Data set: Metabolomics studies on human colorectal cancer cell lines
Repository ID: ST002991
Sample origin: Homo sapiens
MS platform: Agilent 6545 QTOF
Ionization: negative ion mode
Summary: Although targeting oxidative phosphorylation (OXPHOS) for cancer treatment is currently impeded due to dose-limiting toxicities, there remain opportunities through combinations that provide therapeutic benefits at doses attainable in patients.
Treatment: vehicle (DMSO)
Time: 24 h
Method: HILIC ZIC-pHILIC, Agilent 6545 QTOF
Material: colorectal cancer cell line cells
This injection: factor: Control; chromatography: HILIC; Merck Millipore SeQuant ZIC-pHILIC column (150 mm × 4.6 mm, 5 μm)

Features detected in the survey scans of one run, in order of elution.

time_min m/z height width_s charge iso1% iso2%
2.09 546.097 2.3e3 6 - - -
2.09 616.615 2.3e3 7 - - -
2.10 208.025 1.1e4 11 - - -
2.10 317.027 7.3e3 5 - - -
2.10 303.544 5.6e3 5 - - -
2.10 457.071 3.9e3 5 - - -
2.10 96.009 2.7e3 12 - - -
2.10 489.405 2.5e3 5 - - -
2.12 334.544 4.6e3 8 - - -
2.12 471.727 4.1e3 5 - - -
2.12 240.999 3.5e3 6 - - -
2.12 94.005 2.6e3 66 - - -
2.12 88.988 2.3e3 14 - - -
2.13 344.062 7.8e3 10 - - -
2.13 225.012 5.9e3 8 - - -
2.13 268.029 4.4e3 15 - - -
2.13 547.103 4.0e3 9 - - -
2.13 86.024 3.6e3 5 - - -
2.13 163.998 2.8e3 6 - - -
2.14 209.009 3.6e3 9 - - -
2.14 141.924 2.9e3 50 - - -
2.15 347.124 5.9e3 5 - - -
2.16 254.001 3.4e3 3 - - -
2.16 314.029 3.0e3 7 - - -
2.17 268.009 8.5e3 17 - - -
2.17 394.998 3.3e3 15 - - -
2.18 231.004 4.3e3 23 - - -
2.18 250.976 2.6e3 11 - - -
2.19 188.035 2.3e3 34 - - -
2.22 239.158 2.2e3 28 - - -
2.23 281.002 3.2e3 49 - - -
2.25 139.014 2.3e3 5 - - -
2.26 603.986 2.5e3 12 - - -
2.27 508.112 3.0e3 13 - - -
2.28 225.022 2.6e3 8 - - -
2.28 191.035 2.3e3 14 - - -
2.31 352.097 3.5e3 5 - - -
2.32 347.125 2.7e3 7 - - -
2.32 477.729 2.2e3 8 3 104 -
2.35 209.009 2.5e3 5 - - -
2.36 251.049 2.4e3 17 - - -
2.38 255.252 2.4e3 47 - - -
2.39 111.001 2.2e3 24 - - -
2.42 175.020 3.5e3 47 - - -
2.42 217.000 2.3e3 43 - - -
2.43 471.966 4.3e3 8 - - -
2.44 219.009 5.1e3 11 - - -
2.44 594.990 2.2e3 14 - - -
2.47 560.900 6.2e3 39 - - -
2.47 498.978 2.9e3 14 - - -
2.47 209.007 2.5e3 4 - - -
2.48 166.054 4.6e3 53 - - -
2.49 444.995 3.2e3 9 - - -
2.50 209.009 3.3e3 36 - - -
2.51 608.103 2.3e3 21 - - -
2.52 218.013 3.6e3 5 - - -
2.53 163.988 4.3e3 47 - - -
2.57 339.925 4.1e3 41 - - -
2.62 87.018 4.6e3 50 - - -
2.63 208.991 4.4e3 57 - - -
2.65 208.020 2.9e3 13 - - -
2.65 60.994 2.2e3 41 - - -
2.66 87.007 8.6e3 49 - - -
2.66 207.994 3.7e3 49 - - -
2.66 295.002 2.2e3 7 - - -
2.67 122.981 2.3e3 44 - - -
2.68 352.076 1.1e4 49 - - -
2.68 247.458 4.1e3 9 - - -
2.68 188.939 2.4e3 49 - - -
2.69 129.021 3.5e3 42 - - -
2.69 251.033 2.7e3 6 - - -
2.70 471.942 8.6e3 53 - - -
2.70 373.104 2.9e3 12 - - -
2.71 217.997 7.7e3 46 - - -
2.71 436.110 4.4e3 11 - - -
2.72 105.017 3.2e3 43 - - -
2.74 444.996 2.9e3 6 - - -
2.74 164.003 2.5e3 47 - - -
2.75 219.011 5.6e3 38 - - -
2.76 104.021 2.3e3 39 - - -
2.77 218.015 4.6e3 47 - - -
2.78 135.971 6.1e3 66 - - -
2.78 938.004 3.4e3 69 - - -
2.79 603.960 6.4e3 66 - - -
2.79 807.990 3.1e3 67 - - -
2.79 347.103 2.5e3 11 - - -
2.80 828.990 3.1e3 71 - - -
2.80 250.998 2.2e3 12 - - -
2.81 130.031 5.1e3 45 - - -
2.81 498.978 3.6e3 14 - - -
2.83 132.923 2.5e3 62 - - -
2.85 498.953 6.2e3 48 - - -
2.85 352.098 5.6e3 39 - - -
2.86 250.976 3.1e3 45 - - -
2.86 245.917 2.2e3 41 - - -
2.86 581.959 2.2e3 42 - - -
2.87 218.993 1.0e4 45 - - -
2.87 164.999 4.3e3 41 - - -
2.87 436.110 4.0e3 13 - - -
2.88 131.028 6.8e3 46 - - -
2.88 471.966 4.3e3 13 - - -
2.88 122.967 3.9e3 47 - - -
2.89 130.017 1.1e4 45 - - -
2.90 560.899 5.5e3 11 - - -
2.90 251.030 2.9e3 14 - - -
2.92 416.112 3.8e3 9 - - -
2.93 174.024 2.8e3 39 - - -
2.94 347.103 2.9e3 10 - - -
2.96 129.035 2.2e3 25 - - -
2.97 164.984 8.2e3 50 - - -
2.97 353.079 3.1e3 44 - - -
2.97 562.899 2.7e3 6 - - -
2.98 126.919 2.8e3 55 - - -
3.01 86.011 9.8e3 63 - - -
3.01 128.021 9.4e3 51 - - -
3.01 115.921 3.3e3 10 - - -
3.01 469.944 2.9e3 65 - - -
3.02 126.905 6.0e3 53 - - -
3.02 128.035 3.8e3 56 - - -
3.02 208.023 3.2e3 15 - - -
3.03 120.053 6.1e3 27 - - -
3.03 373.105 3.1e3 13 - - -
3.03 135.985 2.9e3 68 - - -
3.04 339.925 3.9e3 33 - - -
3.04 267.161 3.5e3 7 - - -
3.05 326.051 3.1e3 7 - - -
3.05 112.015 2.7e3 64 - - -
3.05 188.035 2.4e3 26 - - -
3.06 99.045 2.3e3 14 - - -
3.07 806.505 2.1e3 3 - - -
3.09 239.158 5.0e3 29 - - -
3.09 906.628 3.7e3 19 - - -
3.09 223.188 2.5e3 20 - - -
3.11 780.525 4.5e3 5 - - -
3.11 247.457 4.0e3 5 - - -
3.11 394.998 3.9e3 43 - - -
3.11 892.607 3.2e3 5 - - -
3.11 904.614 2.8e3 17 1 61 -
3.11 295.002 2.1e3 17 - - -
3.12 444.995 3.8e3 38 - - -
3.12 250.979 2.9e3 8 - - -
3.12 113.061 2.9e3 11 - - -
3.12 240.161 2.2e3 7 - - -
3.13 560.898 5.2e3 12 - - -
3.13 111.001 2.6e3 26 - - -
3.15 944.937 2.4e3 18 - - -
3.16 880.607 2.3e3 7 - - -
3.18 535.282 3.5e3 18 - - -
3.18 267.179 2.4e3 11 - - -
3.18 535.306 2.1e3 10 - - -
3.19 780.539 5.6e3 4 - - -
3.19 109.934 2.3e3 11 - - -
3.20 594.987 2.8e3 3 - - -
3.20 879.585 2.7e3 23 - - -
3.20 907.628 2.7e3 11 - - -
3.20 644.985 2.6e3 8 - - -
3.21 745.497 8.2e3 19 - - -
3.21 699.978 4.7e3 23 - - -
3.21 733.506 3.3e3 20 - - -
3.21 490.304 2.5e3 7 - - -
3.21 669.451 2.4e3 19 - - -
3.22 671.463 6.8e3 47 - - -
3.22 647.463 3.4e3 18 - - -
3.22 902.579 3.0e3 15 1 65 -
3.22 591.373 2.7e3 17 - - -
3.22 685.961 2.2e3 8 - - -
3.23 809.513 7.1e3 35 - - -
3.23 831.499 6.7e3 27 - - -
3.23 914.579 5.8e3 25 - - -
3.23 1191.766 5.8e3 16 1 71 -
3.23 421.250 4.6e3 45 - - -
3.23 844.945 4.2e3 101 - - -
3.23 713.994 3.7e3 24 - - -
3.23 706.486 3.3e3 17 1 57 -
3.23 797.539 3.2e3 29 - - -
3.23 250.977 2.7e3 31 - - -
3.24 533.386 5.6e3 29 - - -
3.24 771.511 3.5e3 16 - - -
3.24 1175.769 2.9e3 13 1 78 -
3.24 879.567 2.6e3 9 - - -
3.24 383.374 2.6e3 11 - - -
3.24 769.497 2.5e3 13 - - -
3.24 111.001 2.5e3 5 - - -
3.24 937.576 2.4e3 16 - - -
3.25 875.598 9.2e3 5 - - -
3.25 784.513 6.3e3 38 1 50 -
3.25 719.484 4.6e3 24 - - -
3.25 877.598 4.0e3 5 - - -
3.25 697.483 4.0e3 51 - - -
3.25 439.377 2.9e3 11 - - -
3.25 700.984 2.1e3 9 - - -
3.27 855.501 1.0e4 27 1 49 -
3.27 839.549 5.4e3 39 - - -
3.27 877.574 4.7e3 14 - - -
3.27 801.558 3.5e3 41 - - -
3.27 430.972 3.4e3 99 - - -
3.27 667.371 2.7e3 13 - - -
3.27 645.599 2.5e3 16 - - -
3.27 66.020 2.2e3 24 - - -
3.28 561.502 4.0e3 39 - - -
3.28 474.426 3.8e3 9 - - -
3.28 718.514 3.4e3 5 - - -
3.28 755.566 3.4e3 29 - - -
3.28 543.438 3.2e3 18 - - -
3.28 712.985 2.9e3 24 - - -
3.28 711.491 2.6e3 9 - - -
3.28 309.241 2.6e3 6 - - -
3.28 283.205 2.6e3 5 - - -
3.28 660.623 2.4e3 9 - - -
3.28 675.493 2.4e3 14 - - -
3.29 832.505 7.2e3 31 - - -
3.29 873.608 7.1e3 4 - - -
3.29 713.499 6.5e3 15 - - -
3.29 645.450 5.2e3 34 1 45 -
3.29 395.242 5.1e3 30 - - -
3.29 878.596 4.9e3 31 - - -
3.29 880.596 4.0e3 41 - - -
3.29 759.509 3.8e3 24 - - -
3.29 851.577 3.7e3 10 - - -
3.29 920.601 3.6e3 17 - - -
3.29 550.517 3.4e3 21 - - -
3.29 732.490 3.3e3 26 - - -
3.29 395.265 3.2e3 12 - - -
3.29 902.637 2.7e3 14 - - -
3.29 313.166 2.4e3 4 - - -
3.30 850.589 1.0e4 9 - - -
3.30 875.557 7.2e3 3 - - -
3.30 800.552 6.0e3 39 - - -
3.30 758.497 5.6e3 34 - - -
3.30 901.576 4.2e3 19 - - -
3.30 522.516 4.1e3 34 - - -
3.30 829.573 3.6e3 35 - - -
3.30 685.489 3.3e3 18 - - -
3.30 367.356 3.1e3 9 - - -
3.30 509.474 2.9e3 21 - - -
3.30 534.388 2.5e3 11 - - -
3.31 522.485 5.6e3 26 - - -
3.31 702.528 5.2e3 44 - - -
3.31 877.619 4.7e3 12 - - -
3.31 644.595 4.7e3 31 - - -
3.31 383.350 4.5e3 38 - - -
3.31 530.490 4.2e3 5 - - -
3.31 634.640 4.2e3 34 - - -
3.31 754.562 4.0e3 39 - - -
3.31 495.268 3.6e3 35 - - -
3.31 922.613 2.8e3 22 - - -
3.31 813.661 2.7e3 23 - - -
3.31 606.612 2.5e3 11 - - -
3.31 662.631 2.2e3 4 - - -
3.32 180.989 8.3e3 124 - - -
3.32 421.226 6.9e3 47 1 29 -
3.32 854.585 5.9e3 38 1 65 -
3.32 771.565 5.2e3 41 - - -
3.32 756.577 5.2e3 47 - - -
3.32 805.484 5.0e3 7 - - -
3.32 618.579 4.8e3 24 - - -
3.32 181.006 4.7e3 93 - - -
3.32 285.221 4.4e3 41 - - -
3.32 666.636 3.6e3 31 - - -
3.32 496.248 3.1e3 20 - - -
3.32 618.607 3.1e3 18 - - -
3.32 672.611 3.0e3 28 - - -
3.32 674.631 3.0e3 28 - - -
3.32 606.603 2.6e3 14 - - -
3.32 782.559 2.5e3 6 - - -
3.32 657.433 2.2e3 7 - - -
3.33 715.533 9.1e3 9 - - -
3.33 659.507 8.5e3 33 - - -
3.33 712.485 5.6e3 18 - - -
3.33 622.609 4.5e3 28 - - -
3.33 664.621 4.0e3 33 1 62 -
3.33 321.214 3.9e3 11 - - -
3.33 686.501 3.6e3 16 1 70 -
3.33 864.683 3.2e3 24 - - -
3.33 810.673 3.1e3 39 - - -
3.33 591.612 3.0e3 20 - - -
3.34 717.522 1.0e4 44 1 36 -
3.34 530.464 9.0e3 25 - - -
3.34 752.548 8.3e3 41 1 53 -
3.34 621.599 6.7e3 30 - - -
3.34 852.572 5.7e3 34 1 58 -
3.34 535.546 5.4e3 6 - - -
3.34 858.613 4.6e3 38 - - -
3.34 800.654 4.5e3 39 - - -
3.34 508.498 4.0e3 11 - - -
3.34 339.325 3.6e3 33 - - -
3.34 796.613 3.2e3 5 - - -
3.34 890.672 3.1e3 20 - - -
3.34 732.543 2.5e3 9 - - -
3.34 703.521 2.3e3 12 - - -
3.34 923.606 2.1e3 10 - - -
3.36 841.540 9.4e3 33 - - -
3.36 770.564 9.0e3 41 - - -
3.36 729.555 6.7e3 43 - - -
3.36 770.597 5.5e3 6 1 61 -
3.36 826.557 5.4e3 36 1 51 -
3.36 650.635 4.4e3 31 - - -
3.36 311.294 4.4e3 34 - - -
3.36 806.489 4.2e3 5 - - -
3.36 621.627 3.5e3 7 - - -
3.36 632.627 3.5e3 26 - - -
3.36 824.558 3.4e3 34 - - -
3.36 280.263 2.8e3 13 - - -
3.36 580.513 2.7e3 17 - - -
3.37 807.587 1.0e4 38 - - -
3.37 830.589 8.5e3 44 - - -
3.37 860.578 8.1e3 11 - - -
3.37 495.244 6.8e3 26 - - -
3.37 698.499 6.5e3 18 - - -
3.37 828.573 6.3e3 43 - - -
3.37 824.656 6.1e3 35 - - -
3.37 672.485 5.6e3 38 - - -
3.37 592.576 4.8e3 27 - - -
3.37 734.506 4.5e3 40 - - -
3.37 660.510 4.2e3 28 - - -
3.37 632.594 3.7e3 28 - - -
3.37 144.992 3.5e3 24 - - -
3.37 523.488 2.7e3 10 - - -
3.38 740.524 1.1e4 33 1 56 -
3.38 876.619 8.5e3 49 - - -
3.38 780.559 7.9e3 45 - - -
3.38 736.514 7.5e3 49 - - -
3.38 739.510 6.1e3 36 - - -
3.38 856.597 5.2e3 30 - - -
3.38 303.252 4.4e3 10 - - -
3.38 758.563 4.1e3 21 1 66 -
3.38 554.513 3.4e3 22 - - -
3.38 309.300 3.2e3 6 - - -
3.38 882.612 3.1e3 11 - - -
3.38 644.457 2.8e3 12 - - -
3.38 783.647 2.8e3 16 - - -
3.39 634.611 6.8e3 30 1 50 -
3.39 419.252 6.7e3 39 1 32 -
3.39 309.220 5.8e3 16 - - -
3.39 591.580 5.2e3 31 - - -
3.39 851.554 3.6e3 12 - - -
3.39 757.580 3.3e3 30 - - -
3.39 638.606 3.2e3 20 - - -
3.39 718.560 2.6e3 7 - - -
3.39 709.604 2.4e3 11 - - -
3.40 699.552 7.9e3 32 - - -
3.40 725.520 7.3e3 41 - - -
3.40 340.202 5.6e3 43 - - -
3.40 335.188 4.9e3 47 - - -
3.40 831.591 4.8e3 42 - - -
3.40 326.207 4.6e3 25 - - -
3.40 799.645 4.4e3 41 - - -
3.40 353.208 4.2e3 30 - - -
3.40 356.260 3.9e3 27 - - -
3.41 307.178 7.7e3 25 - - -
3.41 269.247 3.7e3 36 - - -
3.41 342.245 3.5e3 30 - - -
3.41 731.540 3.1e3 30 - - -
3.41 690.446 2.4e3 11 - - -
3.41 689.489 2.2e3 10 - - -
3.42 649.631 1.1e4 31 - - -
3.42 715.547 1.0e4 28 - - -
3.42 361.259 7.7e3 46 - - -
3.42 808.548 7.4e3 21 1 48 -
3.42 827.677 6.6e3 43 1 61 -
3.42 730.545 5.9e3 43 - - -
3.42 253.235 5.2e3 36 - - -
3.42 308.161 4.0e3 24 - - -
3.42 825.660 3.4e3 30 - - -
3.42 688.519 2.8e3 22 - - -
3.42 808.651 2.7e3 17 - - -
3.43 253.216 9.4e3 38 - - -
3.43 850.599 9.3e3 38 - - -
3.43 805.568 7.2e3 35 - - -
3.43 508.471 7.0e3 28 - - -
3.43 329.247 6.6e3 32 - - -
3.43 309.279 6.3e3 29 - - -
3.43 305.247 5.3e3 37 - - -
3.43 737.509 4.5e3 21 - - -
3.43 60.993 3.7e3 56 - - -
3.43 299.257 3.2e3 28 - - -
3.43 544.989 3.1e3 9 - - -
3.43 397.224 2.4e3 12 - - -
3.43 636.616 2.3e3 8 - - -
3.43 509.285 2.2e3 16 - - -
3.43 644.474 2.2e3 7 - - -
3.43 635.644 2.1e3 5 - - -
3.45 327.252 8.2e3 37 - - -
3.45 370.277 5.4e3 37 - - -
3.45 781.565 4.4e3 51 - - -
3.45 361.280 3.7e3 35 - - -
3.45 183.012 3.0e3 20 - - -
3.45 784.625 2.5e3 7 - - -
3.45 814.664 2.5e3 14 - - -
3.45 619.581 2.2e3 17 - - -
3.46 303.232 9.2e3 37 1 27 -
3.46 429.353 5.9e3 33 - - -
3.46 112.986 4.5e3 22 - - -
3.46 61.010 4.5e3 30 - - -
3.46 534.558 3.9e3 39 - - -
3.46 467.304 2.6e3 9 - - -
3.46 642.481 2.5e3 47 - - -
3.46 335.210 2.5e3 32 - - -
3.46 443.299 2.4e3 7 - - -
3.46 696.486 2.4e3 13 - - -
